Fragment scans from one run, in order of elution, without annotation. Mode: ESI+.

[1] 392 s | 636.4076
124.0854 33
133.0867 55
165.0547 31
212.1393 40
223.9873 33
257.2474 34
258.2480 31
301.2767 42
371.2259 76
539.4124 284
540.4176 57
555.4153 30
556.4425 999
557.4422 350
558.4446 168
561.3958 219
561.4822 33
632.6526 37
634.4500 30

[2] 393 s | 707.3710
111.0443 15
177.1137 23
183.0981 15
199.0911 15
207.1697 16
237.0684 34
239.0869 28
240.0903 17
265.1031 27
283.1134 33
287.1478 30
331.1744 16
363.2470 18
365.1334 47
407.2740 30
411.3140 16
416.1664 15
544.3922 21
587.4129 315
588.4147 119
589.4158 48
605.4286 65
606.4296 77
607.4327 70
628.4690 15
703.5259 15
704.5480 31
707.3624 999

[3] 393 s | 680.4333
133.0860 32
221.1322 50
309.1961 35
338.1139 40
365.1370 102
583.4410 228
584.4470 40
585.4520 31
600.4653 999
601.4713 348
602.4697 63
605.4252 154
676.4224 35
680.4389 40

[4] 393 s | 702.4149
587.4178 41
605.4241 999
606.4270 423
607.4320 88
685.5111 39

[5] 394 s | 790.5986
111.1177 33
127.1470 36
133.0865 33
177.1058 32
187.0267 42
189.0425 32
227.1345 38
257.1857 41
265.1609 60
280.9840 36
283.2581 36
311.2592 65
334.2608 33
345.2334 36
391.2181 71
425.1838 44
627.4028 33
650.3723 35
675.4659 57
689.5356 41
693.4772 800
694.4810 272
695.4871 68
773.5638 126
774.5778 62
775.5557 41
783.0424 53
790.5876 999

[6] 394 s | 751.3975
142.9408 118
195.0581 184
239.0826 193
240.1181 108
243.2180 108
284.2729 108
287.1495 108
306.3033 193
345.0622 108
353.2088 151
368.2936 132
369.2356 170
391.2193 203
413.1938 132
426.1584 108
457.2119 113
587.4154 132
631.4374 999
632.4484 655
649.4501 353
650.4517 900
651.4516 763
652.4576 231
671.4882 193
672.4995 113
747.5710 302
748.5699 273
748.6844 123

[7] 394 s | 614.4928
128.9467 66
133.0886 113
155.0974 63
177.1090 153
183.2109 69
198.1512 63
221.1291 69
240.1119 75
245.1846 66
246.1413 63
257.8142 63
265.1638 81
276.1461 78
295.8560 78
301.1181 72
301.1664 63
315.2798 78
319.2300 122
323.2235 72
371.2182 63
391.2075 63
409.1634 66
415.2574 116
441.2036 85
597.4564 999
598.4639 163
612.4677 72
612.8819 72

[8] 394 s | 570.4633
127.1470 82
133.0839 115
146.1028 86
147.1139 75
152.9828 86
177.1104 204
254.1435 79
263.9184 100
266.1744 75
271.2633 82
315.2890 107
327.2044 218
342.7689 86
360.2230 79
371.2261 168
372.2417 86
444.3245 97
448.2388 75
465.3647 79
469.7603 143
532.3496 75
538.8510 104
551.4033 100
553.4299 817
554.4313 362
568.3479 97
568.4393 107
570.4576 999

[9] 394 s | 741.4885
105.0722 32
133.0847 32
173.1148 34
254.1467 34
265.1666 55
297.9868 33
301.1664 32
301.2112 33
413.1915 34
451.2492 30
580.5834 34
627.4637 41
628.4556 40
641.9528 36
644.4914 999
644.6985 36
645.4966 355
646.5059 105
647.5209 40
649.4498 713
650.4535 30
705.4064 30
725.4504 33
729.4113 41
729.5342 47
737.4995 435
738.5081 503
739.5036 212

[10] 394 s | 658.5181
108.0769 69
133.0837 53
166.0933 64
177.1101 86
204.1542 61
213.0844 61
260.8847 53
274.1805 58
309.1961 58
316.3053 66
327.2032 58
329.2166 69
331.2217 69
353.2088 64
389.2360 53
395.1023 58
437.2245 64
459.2755 86
482.3793 74
561.3990 206
562.4126 145
563.4056 69
567.3044 61
573.8676 56
634.9300 58
641.4814 280
656.0634 56
658.5095 999

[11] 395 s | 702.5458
117.0900 38
133.0855 48
142.9408 31
177.1106 52
227.2355 32
257.2472 31
265.1633 35
337.1118 38
353.2212 31
413.1998 34
503.3011 55
605.4235 999
606.4255 324
607.4274 72
627.4698 80
685.5060 214
686.5184 80
699.4548 31
700.5327 31

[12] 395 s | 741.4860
124.0810 35
133.0909 31
171.1403 32
175.1322 37
227.1287 34
277.0966 34
295.0904 31
311.2446 34
315.2878 34
365.1488 32
391.1996 63
393.2550 37
411.2290 32
428.1677 32
627.4628 32
628.4783 35
644.4951 999
645.4962 467
646.4979 76
647.4968 67
649.4492 762
650.4471 46
665.4221 35
682.9250 31
729.5186 72
737.5007 293
738.5015 421
739.5032 194

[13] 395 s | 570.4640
111.1177 77
117.0911 65
133.0854 240
134.0902 68
177.1136 148
180.1242 71
221.1416 89
235.1349 68
236.1451 65
240.1489 71
265.1698 71
277.0918 65
295.6986 68
309.1786 65
328.2037 65
355.2218 77
371.2301 138
377.2333 71
454.5325 65
465.3862 98
516.5285 86
528.4942 68
553.4283 664
554.4372 163
555.4368 92
560.3553 120
568.4380 77
570.4564 999

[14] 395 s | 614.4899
133.0867 75
135.1005 52
143.0811 65
173.1472 96
177.1116 60
199.1095 57
208.1305 54
212.1293 54
225.7702 62
227.2309 57
265.1642 60
283.2615 52
295.2271 54
319.2397 52
334.1009 52
349.1923 99
415.2531 145
416.2505 57
512.8030 60
524.8214 52
542.9801 57
560.3271 54
581.4603 52
595.5773 57
596.4558 52
597.4592 428
598.4609 335
614.4843 999

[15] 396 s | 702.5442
133.0856 24
141.0692 21
163.0749 26
177.1151 35
221.1388 63
233.1817 25
263.2018 22
265.1664 29
271.2678 22
283.2646 27
309.1911 26
317.6750 24
413.1989 28
414.1985 29
503.2998 45
509.2344 21
542.4196 21
605.4250 117
606.4297 34
607.4282 51
627.4763 23
664.4464 22
682.4833 25
685.5113 184
686.5052 35
687.5146 29
692.3874 22
702.5353 999

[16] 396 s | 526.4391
133.0846 475
173.0991 97
177.1099 102
178.1152 85
221.1374 305
227.2351 102
233.1422 106
271.2672 166
275.1624 85
279.8188 85
283.1788 162
287.1739 93
327.2021 337
328.2014 85
335.2173 89
378.3229 102
388.1893 85
397.2668 89
465.3880 89
476.2936 85
476.9664 89
488.8453 93
494.3058 93
494.8045 93
495.9746 106
509.4044 999
510.4066 325
511.4128 118

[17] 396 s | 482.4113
101.0598 97
127.1475 151
133.0835 364
141.0904 81
163.0684 93
177.1145 441
188.0979 81
199.1287 89
208.1304 112
283.1764 623
290.2343 128
296.1808 93
312.1712 101
340.2851 93
340.7217 85
347.1964 85
348.7206 97
351.3541 85
360.2024 105
378.2037 166
384.2313 170
384.7346 97
433.8098 85
446.2849 85
450.3163 89
465.3791 999
466.3783 422
482.4063 472

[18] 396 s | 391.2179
137.1230 65
167.0312 52
183.1142 54
195.1220 220
197.0612 63
265.1633 54
273.0365 41
273.2397 54
311.2550 999
312.2599 368
316.0860 68
331.0878 52
339.1967 65
340.2778 68
373.2856 60
375.3088 52
377.3259 169
389.1185 44
389.2339 35

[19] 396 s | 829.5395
117.0933 77
133.0874 164
178.1179 63
232.1991 67
233.0845 77
245.0445 74
248.9188 80
301.2812 67
327.9768 63
368.1714 67
373.2318 70
573.6816 80
693.4580 70
708.1283 63
709.4462 104
732.5442 892
732.8246 63
733.5491 535
734.5591 250
735.6025 74
737.5002 999
737.7034 87
738.5011 80
793.5026 67
804.0775 80
812.5278 77
817.5778 104
829.5497 84

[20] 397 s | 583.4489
117.0921 187
127.1499 212
133.0870 999
134.0896 187
169.1953 177
175.0980 187
177.1133 701
178.1171 257
183.2138 151
213.2217 399
221.1375 338
243.1590 141
257.2466 535
258.2528 277
265.1645 293
301.2770 404
302.2732 303
309.1879 303
331.2108 136
363.3042 146
415.2515 328
483.2779 207
531.8509 161
532.8680 182
535.3399 192
539.4058 368
560.2752 141
581.2385 197

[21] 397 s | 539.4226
105.0722 99
133.0867 999
161.1184 102
169.1947 89
177.1122 717
208.1476 95
213.2216 164
221.1361 128
232.1337 95
239.1588 95
243.1525 102
254.1444 141
257.2488 230
265.1650 92
283.1749 125
301.2724 210
371.2318 408
429.2626 135
437.2686 122
439.7515 112
479.3250 125
490.3129 138
507.5042 131
527.8713 214
528.3823 135
530.3486 99
537.3749 99
539.4159 572

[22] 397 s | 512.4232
133.0854 205
169.1967 94
177.1127 227
199.1245 50
213.2208 104
214.2206 46
221.1376 122
227.2423 47
239.1508 42
257.2469 92
258.2471 42
265.1645 82
301.2734 71
302.2745 61
327.2023 274
363.3169 55
397.2656 42
406.2473 56
406.7501 49
407.3405 56
414.7625 70
463.3428 48
463.8446 47
465.8154 54
495.3894 999
496.3911 491
497.3985 82
505.8538 61

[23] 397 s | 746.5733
133.0876 527
166.0933 310
188.9796 297
217.0788 364
221.1392 310
236.1542 391
243.1528 324
252.1633 310
275.1953 310
296.1911 297
311.1534 283
315.1959 297
353.2169 405
354.2133 283
365.7569 337
371.2449 297
414.2069 405
414.9384 283
521.3110 270
548.3440 351
592.0453 297
649.4481 999
681.1492 432
711.4388 310
729.5315 932
730.5343 391
739.4703 337
743.4745 310

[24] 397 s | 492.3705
133.0864 111
177.1125 256
213.2248 118
265.1608 121
327.2031 207
345.2353 111
392.7521 294
393.2505 180
395.2245 166
403.2051 128
425.1830 111
426.1892 118
441.3357 128
441.8284 121
443.8075 301
444.3062 204
446.2866 266
463.3059 104
483.8490 760
484.3551 667
484.8539 142
485.3558 221
486.3268 442
486.8288 280
489.3154 118
489.3675 131
490.3250 156
492.3653 999

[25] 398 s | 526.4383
111.1176 62
127.1492 71
130.0712 53
133.0849 71
134.0902 55
155.1048 55
161.0638 60
177.1131 254
183.2111 84
221.1374 95
222.1445 57
236.0625 53
239.1506 73
265.1630 55
271.2655 108
315.2840 128
317.2252 55
327.2012 411
327.2499 73
328.2011 104
421.3480 91
436.8587 55
443.3338 62
478.8005 53
509.4019 999
510.4068 376
511.4143 124
526.4310 784

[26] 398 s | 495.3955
117.0917 108
127.1477 108
133.0865 999
155.0986 127
166.0900 178
169.1930 145
177.1128 695
183.2118 105
210.1210 151
213.2192 226
214.2263 175
221.1373 374
232.1329 197
257.2452 337
265.1641 261
276.1538 124
298.1653 110
301.2738 234
327.2017 439
384.2283 132
384.7356 256
393.2524 159
395.2298 159
395.7303 310
435.2866 113
446.7901 129
451.3605 113
495.3890 805

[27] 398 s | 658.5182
102.0677 33
117.0901 34
133.0863 58
159.1094 28
173.0939 31
177.1120 44
210.1064 38
219.1253 57
271.2630 37
283.1979 33
308.9445 37
309.1862 28
315.2889 44
327.2041 47
341.7097 40
353.2146 48
365.1418 30
407.1832 31
421.3386 30
427.3577 44
452.2042 31
459.2816 68
482.4008 35
505.7948 31
641.4829 383
642.4869 92
643.4890 48
658.5093 999

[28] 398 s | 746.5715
105.0355 38
113.0583 32
133.0832 57
161.1093 32
167.1070 38
172.1013 32
175.0954 33
179.1463 33
183.2108 36
221.1370 51
251.0722 33
265.1698 38
306.2909 46
309.1961 33
320.2174 43
371.3829 38
413.2001 51
486.2993 35
547.3209 78
563.8575 35
685.5098 59
717.9871 38
729.5400 187
730.5469 97
731.5394 73
742.4416 38
742.8262 38
746.5608 999

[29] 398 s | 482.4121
103.0421 56
115.0328 44
133.0846 310
134.0898 50
135.0772 46
135.0993 70
141.1606 76
155.0999 46
156.0919 44
177.1129 214
178.1126 46
183.2111 102
193.1319 58
221.1390 50
271.2600 60
283.1744 459
284.1807 114
315.3019 74
384.2434 52
421.3292 54
432.3109 50
433.3462 56
441.2746 46
450.8102 58
465.3778 999
466.3825 214
467.3821 124
480.7908 54

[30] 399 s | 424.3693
133.0861 213
151.0952 42
169.1957 41
177.1116 131
195.1196 35
213.2217 36
221.1378 71
239.1498 377
240.1537 72
257.2479 66
258.2517 54
301.2726 55
318.7009 32
319.2867 32
363.3075 40
407.3359 999
408.3419 339
409.3426 50

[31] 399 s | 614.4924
115.1131 46
117.0919 51
133.0856 60
141.1141 29
173.1534 58
177.1137 51
183.2096 73
221.1388 72
223.1669 30
228.2384 32
233.0725 27
263.1431 27
271.2624 36
310.1898 29
315.2913 43
331.9856 35
353.2063 47
359.3090 32
388.9066 29
415.2590 68
416.2553 42
427.1152 30
450.7848 32
597.4557 356
598.4578 209
599.4607 60
612.4520 31
614.4835 999

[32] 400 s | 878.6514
133.0826 27
142.9432 35
171.0675 32
221.1518 34
265.1672 35
271.2620 22
283.1745 34
341.2736 27
353.2162 41
358.1167 32
359.9475 32
364.1504 32
369.1641 34
397.2526 30
503.2360 32
529.3547 34
557.3615 32
679.4070 34
718.9730 34
795.5198 25
861.6074 63
862.6187 51
863.6141 32
875.5185 44
878.6421 999

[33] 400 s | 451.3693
133.0866 221
177.1123 257
188.1061 78
199.1263 81
221.1400 95
257.2475 131
283.1798 134
301.2787 158
302.2735 81
319.2895 78
326.7143 89
333.1894 78
340.2075 101
342.7726 83
348.7163 81
351.2003 89
351.6981 158
416.3611 81
439.8220 149
440.3217 167
440.8385 143
442.3009 367
442.8069 250
443.3045 128
448.3300 101
448.8352 81
449.3336 119
451.3634 999

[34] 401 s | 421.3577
99.1166 54
113.1323 42
124.0455 54
127.1447 56
133.0868 159
141.1636 51
143.1453 58
149.9950 45
156.1539 49
166.0933 54
169.1965 83
177.1141 83
195.1282 63
206.0248 65
239.1510 378
244.9294 49
257.2487 83
258.1814 67
301.2724 130
302.2921 51
307.6981 47
312.1080 45
360.2077 47
379.2903 56
383.1799 87
403.3288 49
407.3373 999
408.3446 51

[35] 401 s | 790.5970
105.0352 20
111.1198 13
129.0552 15
131.0702 19
133.0883 31
177.0925 58
201.1098 23
265.1605 18
273.1707 38
283.2608 26
353.2156 26
377.1901 52
451.1979 15
469.1660 16
473.2803 23
485.2980 16
577.3030 44
591.3533 30
601.3251 21
643.5054 14
714.4822 15
773.5671 52
774.5730 44
775.5681 38
777.4081 16
785.4868 16
786.4790 16
790.5895 999

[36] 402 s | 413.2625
89.0614 44
106.0609 31
107.0727 38
113.0584 36
113.1345 72
133.0866 182
139.0083 31
151.0975 999
152.0995 84
152.1307 33
165.0675 31
183.2112 51
184.2163 36
197.1311 38
271.2641 57
272.1499 31
309.1298 31
333.3002 673
333.9120 34
334.3031 174
396.2968 31
411.1038 51

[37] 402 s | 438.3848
102.0717 72
133.0869 304
141.1621 87
151.0982 54
177.1156 96
187.1503 49
190.9609 47
195.1234 84
219.0724 51
219.9944 47
221.1412 87
227.2454 47
239.1482 494
240.1510 80
253.1146 47
271.2651 117
272.2582 47
331.9387 47
355.2817 615
356.2869 688
357.2936 112
358.2899 65
402.3794 51
406.2571 126
421.3523 999
422.3549 241
423.3629 72
438.3859 56

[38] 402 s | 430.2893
124.9973 32
133.0856 68
151.0963 278
177.1161 38
188.1034 44
210.1130 33
231.0555 33
272.2647 31
329.1865 41
333.3007 999
334.3034 265
350.3278 37
414.3313 33
428.2666 31

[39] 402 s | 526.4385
133.0857 173
134.0880 30
169.0815 30
177.1129 198
183.2107 69
221.1384 134
223.1521 46
239.1533 88
265.1650 62
266.1656 63
271.2605 68
309.1941 36
315.2928 30
327.2010 482
328.2035 95
329.2078 43
443.3395 36
466.3840 43
509.4028 999
510.4082 265
511.4120 61
526.4321 983

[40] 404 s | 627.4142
123.1195 42
124.0832 42
125.0973 50
163.1115 44
189.0425 44
213.1294 44
227.2033 48
241.1546 44
245.2219 48
272.1563 44
281.1540 44
283.2629 59
311.2586 73
323.2199 50
324.2393 44
325.1992 999
326.2008 165
327.1987 105
334.2280 46
419.2097 57
441.2578 44
486.3167 44
503.3028 52
524.8163 46
528.4301 46
575.8695 46
618.4215 52
625.4124 46

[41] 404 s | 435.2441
113.1343 53
133.0854 151
151.0926 43
177.1106 110
183.2084 48
201.0414 48
213.0872 48
221.1488 50
239.1469 574
240.1488 62
260.0504 62
286.2002 50
303.2262 48
345.2099 50
353.1712 38
355.2817 999
356.2852 108
421.3542 569
422.3499 67
435.2381 115

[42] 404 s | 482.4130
127.1492 65
133.0874 180
134.0948 42
155.1057 46
156.8528 37
177.1129 101
178.1198 39
181.1930 49
183.2102 117
191.9952 37
199.1431 39
221.1370 79
228.9357 37
243.1219 39
265.1603 42
266.1678 49
271.2634 53
283.1742 837
284.1768 180
315.2892 99
384.2376 71
399.3114 274
400.3110 122
401.3138 136
465.3784 999
466.3790 224
467.3876 94
482.4062 268

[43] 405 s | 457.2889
133.0855 98
177.1129 71
178.1194 31
195.1234 287
271.1909 33
271.2643 70
287.1918 30
377.3255 999
378.3295 199
395.1815 34
408.2348 32
413.3442 31

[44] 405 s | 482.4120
133.0856 169
134.0898 50
141.1147 42
177.1137 116
178.1140 49
183.2105 47
189.0452 43
195.1223 62
221.1403 33
227.2360 37
239.1518 58
265.1595 50
271.2636 43
272.2665 70
283.1753 810
284.1788 87
285.1777 50
315.2856 60
384.7401 44
399.3081 430
400.3100 381
401.3132 112
465.3796 999
466.3843 222
467.3882 74
470.7992 34
479.2313 34
482.4060 254

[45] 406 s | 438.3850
127.1492 33
133.0866 138
134.0925 31
151.1005 31
177.1134 58
195.1201 41
196.1265 39
221.1369 51
239.1494 999
240.1526 156
271.2606 42
421.3516 682
422.3559 168
423.3558 67

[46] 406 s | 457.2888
91.0574 46
103.0805 54
119.0874 46
125.1329 54
127.1447 52
133.0865 72
149.1343 54
151.0927 48
195.1234 515
196.1270 48
199.1431 89
213.0495 46
227.2297 52
243.1497 59
269.1864 54
287.1865 52
289.2041 50
289.2838 52
298.1892 50
315.2912 59
377.1613 48
377.3273 999
378.3289 298
379.3338 106
395.1797 98
436.3269 50
441.2954 48
455.2575 63

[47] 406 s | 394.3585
101.0618 31
107.0718 77
133.0865 216
138.1353 31
145.1000 42
149.0226 38
151.0970 81
155.1023 42
173.1331 34
175.0980 36
177.0555 36
177.1123 113
195.1230 999
196.1023 36
196.1289 83
197.1198 34
207.1478 31
239.1824 33
315.3089 34
353.1719 50
376.1644 39
377.1714 33
377.3245 546
378.3324 144
379.3356 66

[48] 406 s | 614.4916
98.0703 28
112.0864 53
117.0933 28
119.8915 28
127.1492 27
133.0856 85
141.1134 42
177.1123 113
183.2084 58
227.2063 37
259.0830 26
283.1698 32
283.2661 31
284.2695 32
315.2953 54
333.2473 25
359.2538 26
359.3253 25
377.3298 26
397.3500 25
415.2519 139
416.2483 30
421.1944 25
554.4410 47
597.4567 322
598.4611 134
599.4641 54
614.4840 999

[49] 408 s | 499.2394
105.0337 158
123.0431 34
177.0912 999
178.0952 103
377.1976 127
378.1970 54
497.3543 38

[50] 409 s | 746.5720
117.0932 32
133.0858 21
177.1108 32
183.2128 34
221.1360 44
227.2362 23
250.2977 21
265.1665 22
271.2583 32
283.2666 91
284.2707 29
315.2863 33
353.2237 29
523.9698 22
547.3278 42
593.3521 22
633.0724 22
638.7227 22
729.5314 116
730.5231 42
731.5557 27
738.9897 30
739.4871 30
739.9893 26
740.9989 22
741.4510 31
744.5256 27
746.5623 999

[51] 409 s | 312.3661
96.0938 24
105.0375 48
133.1227 31
148.1235 26
149.0579 33
153.0909 22
161.1370 25
169.0141 24
187.1555 22
191.1785 15
227.1763 23
233.0693 24
233.1998 22
239.2346 23
268.2574 23
279.1938 22
293.2489 30
310.1423 18
312.3626 999

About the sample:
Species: Homo sapiens
Acquired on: maXis
Material: skin swab
Study: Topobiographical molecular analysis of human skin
